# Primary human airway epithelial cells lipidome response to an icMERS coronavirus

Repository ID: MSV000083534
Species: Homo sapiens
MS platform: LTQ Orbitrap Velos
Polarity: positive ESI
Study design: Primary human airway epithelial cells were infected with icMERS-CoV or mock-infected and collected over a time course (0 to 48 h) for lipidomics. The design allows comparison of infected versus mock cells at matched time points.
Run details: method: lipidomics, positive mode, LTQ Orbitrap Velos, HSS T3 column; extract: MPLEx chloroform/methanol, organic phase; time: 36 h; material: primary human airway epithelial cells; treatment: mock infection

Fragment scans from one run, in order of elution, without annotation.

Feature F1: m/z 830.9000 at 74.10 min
814.0131 100
812.9496 96

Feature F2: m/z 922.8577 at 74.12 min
649.6590 100
905.0815 62
651.6360 46
663.7007 45
677.7516 44
905.9841 36
623.7457 34
904.2053 30
537.6296 28
523.4056 22

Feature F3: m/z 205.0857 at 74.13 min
149.1313 100
163.1621 51
187.2254 43
188.2396 27
104.1279 25
135.0632 22
146.1768 16
161.1031 12
160.1992 7
135.8616 7

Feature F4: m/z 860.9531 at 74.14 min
844.0475 100
843.1483 59
826.0282 4
842.0120 3

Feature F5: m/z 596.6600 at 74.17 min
357.3923 100
358.3954 68
356.3884 31
339.3813 5

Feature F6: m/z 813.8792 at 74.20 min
795.9834 100
184.0580 23
561.6904 9
787.1224 9
603.8258 9
758.0674 9
631.8143 9
730.0085 9
645.9248 9
547.7244 9

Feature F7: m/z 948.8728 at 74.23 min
649.7245 100
931.1390 80
651.7574 51
931.9618 42
677.7852 37
675.7875 31
930.4266 15
914.0498 15
625.6161 13
703.7426 12

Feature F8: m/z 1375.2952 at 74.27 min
1358.6025 100
1340.5398 27
765.6567 26
1357.6184 24
764.8914 21
1318.6470 20
1359.7445 19
1316.6288 16
1259.6335 14
748.8326 13

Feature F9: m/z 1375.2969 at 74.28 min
1357.5974 100
764.8931 41
1358.6134 34
750.9078 23
762.8843 23
1315.6128 19
748.9545 17
815.8357 13
1339.3032 12
1356.5870 12

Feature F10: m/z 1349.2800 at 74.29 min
1331.5559 100
764.8323 91
762.8123 78
736.7466 70
694.7706 53
722.7513 51
1330.8849 47
1289.6815 40
1332.3643 32
771.0253 17

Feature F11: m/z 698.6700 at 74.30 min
680.6795 100
681.7489 40
581.7292 31
370.4510 24
369.2961 16
638.6486 11
331.3212 11
371.4491 11
580.9055 11
414.3409 11

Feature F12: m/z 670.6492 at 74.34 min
652.6173 100
653.6705 54
553.6967 37
414.2706 29
611.3470 19
612.6728 16
482.4175 14
483.4840 11
634.6508 9
552.7063 9
